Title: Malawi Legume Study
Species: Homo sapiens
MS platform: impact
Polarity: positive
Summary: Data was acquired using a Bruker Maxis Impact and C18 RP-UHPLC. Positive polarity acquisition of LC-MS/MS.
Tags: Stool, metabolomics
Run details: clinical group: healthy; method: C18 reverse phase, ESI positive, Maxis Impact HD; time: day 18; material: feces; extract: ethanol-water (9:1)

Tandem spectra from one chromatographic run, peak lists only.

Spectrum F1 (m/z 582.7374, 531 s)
175.1350 : 1.000 / 117.0904 : 0.950 / 579.8946 : 0.926 / 87.0427 : 0.913 / 186.1265 : 0.666 / 206.1540 : 0.568 / 215.1496 : 0.531 / 233.0295 : 0.494
468.6695 : 0.494 / 346.8052 : 0.469 / 371.2491 : 0.445 / 525.8458 : 0.445 / 81.0312 : 0.432 / 242.8480 : 0.408

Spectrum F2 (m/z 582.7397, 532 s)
117.0909 : 1.000 / 186.1253 : 0.549 / 409.2735 : 0.474 / 215.1468 : 0.439 / 244.1692 : 0.399 / 81.0306 : 0.370 / 331.9445 : 0.358 / 87.0407 : 0.329
302.2087 : 0.289 / 99.0789 : 0.266 / 229.1344 : 0.266 / 203.1331 : 0.248 / 291.2182 : 0.237 / 325.3291 : 0.237

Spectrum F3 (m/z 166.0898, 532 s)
124.0860 : 1.000 / 84.0429 : 0.128 / 125.0926 : 0.108 / 99.0487 : 0.069 / 84.0659 : 0.066 / 150.0628 : 0.060 / 83.0566 : 0.046 / 124.0545 : 0.046
126.0720 : 0.046 / 147.0780 : 0.046 / 121.0838 : 0.044 / 107.0595 : 0.043 / 109.0425 : 0.034 / 148.0872 : 0.030

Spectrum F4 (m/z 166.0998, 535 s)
166.0976 : 1.000 / 124.0867 : 0.999 / 107.0604 : 0.091 / 148.0851 : 0.083 / 84.0442 : 0.070 / 125.0921 : 0.069 / 125.0708 : 0.065 / 120.0848 : 0.024
81.0394 : 0.023 / 135.1048 : 0.022 / 126.0515 : 0.020 / 109.1024 : 0.018 / 164.1161 : 0.018 / 80.9509 : 0.017

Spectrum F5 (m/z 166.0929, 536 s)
166.0967 : 1.000 / 124.0863 : 0.689 / 125.0817 : 0.103 / 107.0597 : 0.040 / 148.0835 : 0.029 / 124.0186 : 0.016 / 99.0644 : 0.015 / 84.0468 : 0.013
97.0777 : 0.013 / 83.0560 : 0.011 / 98.0725 : 0.011 / 164.0929 : 0.011 / 126.0527 : 0.010 / 147.0787 : 0.010

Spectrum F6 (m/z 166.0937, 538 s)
166.0976 : 1.000 / 124.0871 : 0.720 / 148.0877 : 0.064 / 125.0864 : 0.059 / 125.0726 : 0.044 / 107.0603 : 0.042 / 83.0595 : 0.029 / 84.0449 : 0.025
149.0905 : 0.020 / 80.9464 : 0.018 / 99.0569 : 0.016 / 123.0732 : 0.016 / 139.1278 : 0.015 / 139.0825 : 0.015

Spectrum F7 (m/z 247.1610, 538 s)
124.0865 : 1.000 / 189.1099 : 0.121 / 148.0863 : 0.061 / 80.9481 : 0.050 / 110.8416 : 0.048 / 160.0993 : 0.044 / 165.1196 : 0.040 / 212.8578 : 0.037
189.1448 : 0.034 / 220.1051 : 0.033 / 178.0071 : 0.030 / 124.0497 : 0.029 / 125.0772 : 0.029 / 174.0733 : 0.026

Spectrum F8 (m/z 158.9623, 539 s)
90.9764 : 1.000 / 143.0615 : 0.114 / 135.9839 : 0.063

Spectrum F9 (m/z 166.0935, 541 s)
124.0861 : 1.000 / 125.0861 : 0.123 / 125.0712 : 0.084 / 148.0870 : 0.057 / 149.0928 : 0.036 / 107.0607 : 0.032 / 123.0899 : 0.031 / 83.0563 : 0.027
126.0834 : 0.024 / 96.0844 : 0.023 / 98.0712 : 0.023 / 124.0609 : 0.022 / 85.0406 : 0.021 / 124.0371 : 0.021

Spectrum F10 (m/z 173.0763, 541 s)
173.0783 : 1.000 / 130.0613 : 0.215

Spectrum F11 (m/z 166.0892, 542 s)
124.0864 : 1.000 / 125.0696 : 0.186 / 148.0853 : 0.100 / 107.0593 : 0.095 / 125.0832 : 0.095 / 97.0534 : 0.032 / 150.0673 : 0.032 / 126.0713 : 0.031
123.9425 : 0.025 / 124.0190 : 0.025 / 83.0596 : 0.024 / 81.0407 : 0.022 / 120.0799 : 0.022 / 111.0936 : 0.021

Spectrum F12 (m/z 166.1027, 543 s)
124.0872 : 1.000 / 125.0791 : 0.062 / 148.0859 : 0.061 / 151.0098 : 0.029 / 95.0597 : 0.019 / 149.0802 : 0.017 / 150.0633 : 0.017 / 83.0586 : 0.015
123.0782 : 0.015 / 84.0447 : 0.015 / 150.0910 : 0.013

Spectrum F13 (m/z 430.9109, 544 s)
226.9515 : 1.000 / 429.2843 : 0.483 / 429.3173 : 0.283 / 158.9593 : 0.226 / 90.9763 : 0.212 / 428.3148 : 0.207 / 169.0322 : 0.174 / 429.3714 : 0.169
297.1296 : 0.131 / 165.0912 : 0.114 / 298.1483 : 0.102 / 219.0993 : 0.095 / 429.2320 : 0.093 / 421.6762 : 0.074

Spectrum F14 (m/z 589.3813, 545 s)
587.5476 : 1.000 / 589.3888 : 0.137 / 587.4584 : 0.042 / 285.8120 : 0.030 / 87.0418 : 0.026 / 368.9569 : 0.026 / 498.5970 : 0.024 / 426.9162 : 0.022
352.8005 : 0.021 / 195.9704 : 0.021 / 504.3213 : 0.021 / 544.3505 : 0.021 / 75.0405 : 0.020 / 421.8411 : 0.020

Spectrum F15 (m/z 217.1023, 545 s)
217.1059 : 1.000 / 80.9475 : 0.406 / 137.0937 : 0.081 / 157.0279 : 0.074 / 177.1164 : 0.064 / 160.1116 : 0.059 / 148.9396 : 0.057 / 90.9732 : 0.047
174.0632 : 0.039

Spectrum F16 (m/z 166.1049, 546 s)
124.0868 : 1.000 / 148.0864 : 0.158 / 125.0856 : 0.142 / 125.0743 : 0.103 / 84.0438 : 0.060 / 107.0617 : 0.046 / 123.0900 : 0.045 / 139.0951 : 0.033
81.0392 : 0.032 / 108.0066 : 0.025 / 138.0979 : 0.023 / 83.0598 : 0.022 / 164.1053 : 0.022 / 109.0739 : 0.020

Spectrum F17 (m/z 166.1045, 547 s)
124.0867 : 1.000 / 107.0595 : 0.114 / 125.0710 : 0.090 / 81.0421 : 0.085 / 148.0885 : 0.073 / 80.9536 : 0.067 / 125.0905 : 0.065 / 126.0227 : 0.027
149.0766 : 0.026 / 126.0881 : 0.019 / 147.0918 : 0.019 / 84.0445 : 0.019 / 83.0584 : 0.018 / 109.0757 : 0.017

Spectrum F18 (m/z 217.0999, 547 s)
80.9475 : 1.000 / 90.9742 : 0.550 / 82.9446 : 0.252 / 201.0951 : 0.243 / 125.0704 : 0.225 / 157.0636 : 0.216 / 189.1363 : 0.207 / 215.1143 : 0.198
150.9337 : 0.189 / 194.0163 : 0.180 / 120.0543 : 0.153

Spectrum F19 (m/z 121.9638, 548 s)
121.9640 : 1.000 / 83.0574 : 0.153 / 103.9523 : 0.084

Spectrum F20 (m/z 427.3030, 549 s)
427.3030 : 1.000 / 226.9507 : 0.416 / 165.0907 : 0.292 / 158.9576 : 0.224 / 149.0935 : 0.192 / 190.0981 : 0.169 / 90.9740 : 0.159 / 184.8893 : 0.110
290.1634 : 0.110 / 195.1044 : 0.107 / 310.8349 : 0.107 / 425.1994 : 0.107 / 133.0837 : 0.104 / 425.2837 : 0.104

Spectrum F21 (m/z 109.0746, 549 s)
109.0751 : 1.000 / 108.0798 : 0.257 / 108.5160 : 0.082

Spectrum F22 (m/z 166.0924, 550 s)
124.0874 : 1.000 / 107.0592 : 0.096 / 125.0899 : 0.078 / 81.0393 : 0.073 / 125.0766 : 0.066 / 123.0912 : 0.051 / 126.1054 : 0.035 / 150.0694 : 0.030
148.0945 : 0.027 / 120.0827 : 0.022 / 79.0532 : 0.020 / 83.0611 : 0.020 / 84.0838 : 0.019 / 137.0777 : 0.019

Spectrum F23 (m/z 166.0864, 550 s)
124.0868 : 1.000 / 125.0828 : 0.177 / 148.0846 : 0.112 / 83.0579 : 0.048 / 81.0409 : 0.043 / 150.0992 : 0.035 / 147.9841 : 0.032 / 76.0253 : 0.031
123.0929 : 0.029 / 84.0422 : 0.025 / 80.9491 : 0.024 / 85.0399 : 0.024 / 151.0803 : 0.024 / 126.0693 : 0.023

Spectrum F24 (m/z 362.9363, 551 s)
226.9510 : 1.000 / 90.9760 : 0.531 / 361.1517 : 0.286 / 126.0261 : 0.153 / 158.9608 : 0.125 / 361.1989 : 0.104 / 227.9501 : 0.101 / 179.1546 : 0.087
345.0875 : 0.087 / 293.0080 : 0.076 / 275.0835 : 0.074 / 232.0715 : 0.071 / 243.8469 : 0.071 / 184.8814 : 0.060

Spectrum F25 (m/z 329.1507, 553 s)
329.1555 : 1.000 / 90.9748 : 0.305 / 207.1246 : 0.159 / 143.0275 : 0.079 / 162.1021 : 0.076 / 123.0120 : 0.070 / 126.0653 : 0.067 / 213.9780 : 0.067
285.0895 : 0.067 / 158.9667 : 0.064 / 163.9051 : 0.064 / 305.6961 : 0.064 / 124.0865 : 0.061 / 191.0036 : 0.061

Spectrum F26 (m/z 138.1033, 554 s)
138.1044 : 1.000 / 121.0800 : 0.126 / 119.0587 : 0.106 / 96.0630 : 0.087

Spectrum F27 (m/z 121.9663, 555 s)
121.9662 : 1.000 / 83.0602 : 0.373 / 81.0701 : 0.232 / 107.0588 : 0.211

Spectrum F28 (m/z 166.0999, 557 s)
166.0976 : 1.000 / 124.0866 : 0.917 / 84.0435 : 0.054 / 125.0857 : 0.050 / 148.0849 : 0.040 / 107.0584 : 0.035 / 83.0594 : 0.033 / 138.0964 : 0.029
149.0783 : 0.028 / 121.0816 : 0.024 / 150.1137 : 0.019 / 121.0710 : 0.018 / 126.0672 : 0.018 / 81.0422 : 0.017

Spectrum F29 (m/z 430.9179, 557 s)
226.9492 : 1.000 / 429.2897 : 0.573 / 158.9668 : 0.340 / 227.9626 : 0.143 / 428.2362 : 0.134 / 414.2977 : 0.125 / 428.3281 : 0.122 / 216.9257 : 0.119
284.1833 : 0.110 / 303.9333 : 0.107 / 90.9770 : 0.090 / 189.1635 : 0.087 / 156.9966 : 0.081 / 235.0505 : 0.081

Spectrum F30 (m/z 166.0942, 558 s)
124.0866 : 1.000 / 125.0848 : 0.150 / 148.0880 : 0.087 / 149.0907 : 0.052 / 126.0972 : 0.031 / 122.0813 : 0.025 / 123.0889 : 0.024 / 147.0942 : 0.022
108.0024 : 0.021 / 107.0591 : 0.020 / 126.0561 : 0.017
